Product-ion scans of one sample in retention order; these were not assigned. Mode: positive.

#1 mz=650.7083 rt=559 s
632.6270 100
226.9468 67
284.2922 56
266.2815 51
267.2836 38
633.6369 35
647.4413 30
107.9632 28
191.0930 26
362.1589 26
592.3179 26
111.1140 25
285.3051 25
468.8195 25
615.6217 24
456.8427 23
189.0849 22
349.3491 22
614.3837 22
123.1158 21
286.2986 21
388.8593 21
308.8835 20
446.8191 20
193.1919 20
333.3458 20
362.9242 20
284.2587 19
512.8689 19
634.8712 19
518.1455 18
611.0248 18
251.0829 18
366.3739 18
648.4105 18
225.1006 17

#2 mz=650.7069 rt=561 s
632.6303 100
284.2952 59
633.6340 56
285.2928 47
647.4482 36
266.2860 35
226.9525 30
648.4413 30
362.9185 29
647.6156 27
267.2914 23
408.3796 23
304.3094 22
480.9083 21
632.7367 21
253.8720 21
320.8702 19
430.9101 19
378.9110 19
459.2619 19
184.8869 18
168.0647 18
238.8426 18
479.3300 18
321.8618 18
119.1185 17
254.2864 17
302.3048 17
317.2166 17
447.9062 17
515.0347 17
612.3640 17
646.7891 17
321.2338 16
189.0550 16
443.9096 16

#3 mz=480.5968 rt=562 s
309.2966 100
288.9410 95
413.2678 84
263.1298 78
163.0291 72
477.3412 72
478.3676 72
463.8828 71
227.1713 66
231.2077 66
439.1557 64
447.4126 62
459.5348 62
256.2967 60
387.2565 60
404.1044 60

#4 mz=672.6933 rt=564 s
226.9515 100
262.9228 80
336.9224 72
614.4867 54
650.5576 54
411.3314 52
390.8508 51
236.9915 46
669.9321 46
381.3042 44
404.9200 43
425.2607 42
318.2375 40
315.1922 39
362.9427 39
401.2409 39
668.6065 38
243.9460 37
158.9631 35
200.9524 34

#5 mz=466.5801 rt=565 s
242.2831 100
432.8983 90
252.8995 86
394.8304 79
216.9153 74
367.3193 74
237.0162 70
178.2088 67
262.9360 66
182.8793 64
269.0627 64
411.8203 61
422.3488 61
412.8304 60
464.3029 60
283.8396 59
331.9704 57
159.1601 56
287.9778 56
455.3173 56
463.2957 56
463.8526 56
107.9674 54
430.2529 53
125.1430 51
177.1055 51
464.4827 51
353.2890 50
437.3061 50
243.2879 49

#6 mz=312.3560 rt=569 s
310.3123 100
229.1065 85
246.8667 83
233.0688 81
219.0665 78
200.1086 76
290.9566 73
175.9528 69
173.1086 68
270.2781 68
153.0940 64
260.8139 64
109.0991 63
283.1761 61
271.2865 59

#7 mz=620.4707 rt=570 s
609.9135 100
618.4399 99
617.4289 87
226.9514 80
523.2259 73
300.1960 62
486.8953 61
220.9405 60
617.9236 60
537.2917 59
524.2277 57
481.5492 56
297.3174 54
448.3090 54
401.8791 52
536.3882 52
551.3059 52
266.2793 50
458.8179 50
586.3571 50
352.8327 49
465.2118 49
177.1027 48
586.1548 48
617.5093 48
522.5889 46
404.9443 45
430.2114 45
179.1209 44
271.0605 44
598.9365 44
618.8203 44
299.1575 43
542.4976 43

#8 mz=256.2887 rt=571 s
239.2574 100
238.2459 89
46.0479 70
187.9782 65
213.1113 63
131.0013 55
214.1234 55
217.8869 55
241.0581 55
165.1571 52
210.8979 49
231.0590 48
237.1170 46
137.0992 45
189.1613 45
193.0230 44

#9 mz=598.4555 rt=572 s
595.8973 100
398.8951 67
226.9488 66
596.4371 61
158.9619 59
578.4776 59
304.1391 50
359.2152 50
363.9370 50
135.0083 49
270.2357 48
420.8698 47
596.3102 47
596.3731 47
262.9231 45
593.3839 45
243.9432 44
312.3272 42
528.8668 42
596.5904 42
312.8830 41
485.3908 41
558.5479 40
595.3546 40

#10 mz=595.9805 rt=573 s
320.8628 100
469.2333 74
322.8582 59
592.3499 59
588.4021 56
430.9920 55
593.1755 53
327.0080 52
560.8969 50
587.3842 50
226.9571 49
362.9272 49
559.2018 49
559.1359 48
394.9372 47
528.9034 47
226.9823 45
328.8636 45
550.7598 42
585.4232 42
235.0934 41
256.2615 41
341.3712 41
480.9035 41
263.1199 40
312.8760 39
365.2288 39
544.3857 39
593.3694 39
220.2728 38
494.5670 35

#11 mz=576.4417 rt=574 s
306.8865 100
348.2693 98
565.4108 92
573.4028 86
522.7802 85
574.8986 80
383.2649 79
565.8462 79
312.8865 74
574.4423 73
571.8018 71
574.4094 71
128.9511 68
238.9131 68
281.2342 68
497.9824 68
443.0376 67
505.9083 67
330.1566 64
554.0004 61
574.5266 61
480.5370 59
231.0472 58
306.2142 58
533.0756 58
574.0879 58
288.9104 56
510.8522 56
492.8672 55
573.8925 55
510.7848 53
442.8511 48
68.0488 45
226.9478 41

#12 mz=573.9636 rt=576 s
362.9272 100
188.1039 87
221.1358 79
337.2624 77
436.9564 70
325.2184 69
563.8079 69
458.8691 67
170.1941 64
226.9492 61
371.1578 61
554.3984 60
303.8995 59
236.9212 57
513.1932 57
240.1170 56
373.1692 53
133.0823 51
259.1040 51
565.8933 51
533.3143 50
571.2308 50
507.1391 47

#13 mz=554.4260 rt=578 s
552.6267 100
254.1446 87
429.2919 80
518.8435 80
552.3882 77
490.8860 72
314.2396 65
507.3955 65
321.8616 64
264.9338 62
519.8411 61
543.3737 59
277.1781 58
459.3384 57
277.0457 55
421.8093 55
110.9379 54
552.8866 51
543.8748 45
551.6190 42

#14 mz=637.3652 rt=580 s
545.2585 100
573.2504 48
619.2924 39
546.2552 38
587.2683 27
507.2684 19
620.2825 19
565.2837 18
362.9197 18
422.2512 17
486.1877 17
621.2888 17
560.2754 16
473.2206 16
500.2190 16
220.9291 15
559.2787 15
460.2199 14
574.2561 14
564.2821 14
503.2424 13
549.2999 13
591.2601 13
535.2645 12
506.2761 12
561.4491 12
173.0958 12
487.2650 12
278.2129 11
226.9495 11
485.2343 11
449.2835 11
293.2151 11
430.9102 11
488.2625 11
421.2447 10

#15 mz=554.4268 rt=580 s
551.8898 100
543.3859 92
536.5366 67
352.9039 65
430.9058 64
546.4682 64
358.7670 61
544.3864 61
552.3370 61
542.7627 58
551.6527 57
236.9338 55
420.8867 54
429.3129 54
486.3387 51
551.7134 51
271.3198 50
158.9633 49
179.1212 48
312.1236 48
242.2403 46
406.3677 45
552.4007 45
551.3817 44
377.2127 43
482.5243 43
540.8777 43
294.9656 42
519.2066 42
551.6077 40

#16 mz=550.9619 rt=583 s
504.0443 100
295.1945 74
542.3917 71
528.9862 68
518.8076 67
241.1019 65
337.2003 64
548.3519 64
413.1219 61
549.3346 60
371.3347 58
256.8577 54
278.2029 54
428.6575 53
299.1871 51
424.9046 51
543.3746 51
278.8836 50
305.1360 50
416.8550 50
548.6103 44

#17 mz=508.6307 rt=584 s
439.1484 100
226.9476 94
329.2460 87
210.1244 74
466.4958 64
372.1655 55
506.4631 51
256.2932 49
305.1634 49
505.5456 46
242.2739 45
317.0071 42
366.8997 42
410.4685 42
447.2732 42
232.9777 40
257.2752 39
283.2865 39
407.2980 39
437.2101 39
493.5607 39
306.8958 37
506.5824 37

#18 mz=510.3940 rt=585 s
508.5808 100
493.5543 6
419.7071 5
158.9618 5
507.3100 5
232.1160 4
438.2343 4
499.8667 4
478.7894 4
242.2864 4
306.8996 4
499.3603 4
283.0255 4
273.7007 4
443.9048 4
444.8705 3
507.5699 3
226.9492 3
410.4968 3
504.3654 3
508.4130 3
508.7375 3
487.9057 3
500.3517 3
310.2628 3
507.8791 3
107.9653 3
452.1680 3

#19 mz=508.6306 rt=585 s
144.0774 100
373.2154 93
257.3008 84
413.1092 84
439.1460 82
226.9582 79
401.2651 77
499.3463 77
328.0449 75
372.1552 75
500.4897 75
329.2389 73
376.6559 73
477.5581 73
495.4059 73
373.7076 71
499.8622 71
256.2964 70
243.9462 68
382.8247 68
467.7689 68
120.0867 66
328.1963 66
362.2194 66
410.4646 66
507.0635 64
475.9854 62
506.5523 59

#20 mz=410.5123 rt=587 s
341.2347 100
371.1589 79
330.7421 64
275.8971 53
210.9153 52
329.2371 52
224.9063 49
323.2230 48
359.2511 47
333.0947 46
341.1979 46
206.8948 45
408.3708 45
301.0789 43
142.9640 42
232.8864 42
159.9868 40
186.2200 40
186.8858 40
367.1967 40
370.1423 40
329.1158 38
208.9462 37
243.0021 37
311.2411 37
158.9616 36
352.2832 36
386.8368 36
407.7104 29

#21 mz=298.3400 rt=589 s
111.9920 100
273.1469 79
296.2957 71
283.1717 62
252.8887 60
258.2803 59
279.2378 59
258.2422 56

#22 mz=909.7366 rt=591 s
226.9501 100
158.9601 41
311.2965 40
498.9045 36
634.9540 35
242.9177 34
351.2449 34
446.9057 34
499.9183 32
770.9143 32
633.7864 31
363.9242 30
371.1573 30
295.9525 30
494.5276 30
336.9215 29
570.3970 29
573.7568 28
634.8685 28
362.9279 27
400.8004 27
870.7661 27
635.8893 27
500.9510 26
270.9810 25
508.6132 24
263.1254 23
521.7733 23
838.8359 23
702.8658 21
566.8860 21
839.8337 20
227.9492 19
228.9534 19
430.9318 19
779.2533 19

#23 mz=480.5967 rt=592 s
226.9528 100
256.3124 50
416.9967 44
263.1586 39
443.7581 39
243.9419 38
478.8896 38
139.0656 37
227.8223 36
426.8833 36
444.8150 36
478.7502 36
348.2321 34
478.3454 34
465.4479 33
371.1578 32
187.0819 32
442.3033 32
256.2869 31
311.3257 31
329.1883 31
238.1294 30
296.9127 30
477.3512 27
478.5377 26

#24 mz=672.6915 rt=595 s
669.9590 100
669.4865 98
362.9252 86
425.1707 72
417.2648 71
480.5412 71
639.3911 68
158.9625 61
270.9786 61
495.5652 58
430.9106 57
466.2079 57
472.9046 57
640.9528 57
227.9515 56
200.9482 53
283.2598 53
472.8000 53
473.2327 53
294.9359 52
460.3289 52
467.5450 52
470.0092 52
506.3916 52
534.9100 52
632.4918 52
669.4549 52
575.7575 49
602.4428 49
608.8575 49
566.9162 48
404.9040 47
465.2251 47
604.1729 47
642.9380 47
670.4572 47

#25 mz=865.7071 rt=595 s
226.9478 100
388.8504 51
495.6007 37
566.8893 36
294.9343 34
447.8977 32
661.7971 31
243.9337 29
320.8716 29
629.4081 27
861.6686 27
430.9234 26
524.8671 26
544.1997 26
731.8576 26
732.8160 26
226.8833 25
728.7606 25
477.8059 25
498.9017 25
550.1013 25
778.7484 25
244.8918 23
158.9643 23
771.9946 23
778.2877 23
660.8051 22

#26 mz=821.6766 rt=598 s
522.5842 100
776.7229 92
226.9522 91
602.7993 91
362.9250 87
472.8994 87
697.7394 87
359.2640 85
268.8570 83
374.8699 81
496.5667 79
453.0398 77
429.1925 75
437.1726 75
683.7873 75
780.5650 74
819.4961 72
174.0339 70
200.9482 70
444.8652 70
494.5646 70
220.9316 68
682.2273 68
750.5350 68
819.3822 68
242.9278 66
329.2424 66
402.9408 66
656.7800 66
805.6117 66
508.5840 57
817.6281 53

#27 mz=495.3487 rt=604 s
226.9502 100
492.5490 27
362.9300 22
158.9605 19
493.5539 17
294.9394 15
242.2958 12
427.3277 11
271.3181 11
489.8198 10
365.3353 10
443.8045 10
263.0619 10
191.9963 9
262.0109 9
413.6718 9
270.3274 9
295.1977 9
172.1206 9
387.8871 9
436.4744 9
437.4768 9
332.2208 9
430.9508 9
250.0692 8
427.4511 8
430.9921 8
452.4814 8
478.2152 8
300.8585 8
479.4104 8
243.2849 8

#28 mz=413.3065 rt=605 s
410.4693 100
411.4719 47
371.1664 38
362.7839 27
213.1987 26
394.3639 26
133.1037 24
109.0995 23
174.1311 23
398.6707 23
177.1293 22
187.1336 22
179.1476 21
267.2673 21
349.1870 21
399.4139 21
302.1421 20
377.7302 20
381.7821 20
127.1094 20
313.2596 20
396.3816 19
411.3403 19
280.8972 18
156.1272 18
338.3369 18
183.2077 17
395.3668 17
397.2377 17
149.0952 17
161.1291 17
213.1609 17
241.1572 17
372.1639 14
411.3003 14
301.1343 13

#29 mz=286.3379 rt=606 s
284.2966 100
93.9451 58
112.8954 58
168.9401 58
242.8473 56
266.2858 53
202.0413 52
219.9804 52
147.0831 51
238.9376 51
206.9724 48
268.2636 44

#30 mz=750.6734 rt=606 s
413.2639 100
414.2665 45
226.9521 14
709.3782 11
360.3215 10
301.1394 10
711.3678 10
710.4017 8
748.8636 7
415.2700 7
712.3828 6
413.3266 6
413.0971 5
432.2955 5
318.8734 5
364.4191 5
364.6964 5
668.4476 5
414.3112 5
736.0192 5
417.1795 5
410.4770 4
451.4194 4
680.8250 4
303.1474 4
267.9606 4
346.7855 4
616.9015 4
522.8028 4
207.1327 4
320.8589 4
242.9310 4
302.2093 4
417.2202 4
477.8147 4
711.5460 4

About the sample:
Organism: Cyanobacteria
Mass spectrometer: maXis
Preparation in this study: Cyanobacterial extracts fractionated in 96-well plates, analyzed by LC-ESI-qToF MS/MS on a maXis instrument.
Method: LC-ESI-qToF MS/MS, maXis
Dataset: Cyanobacteria
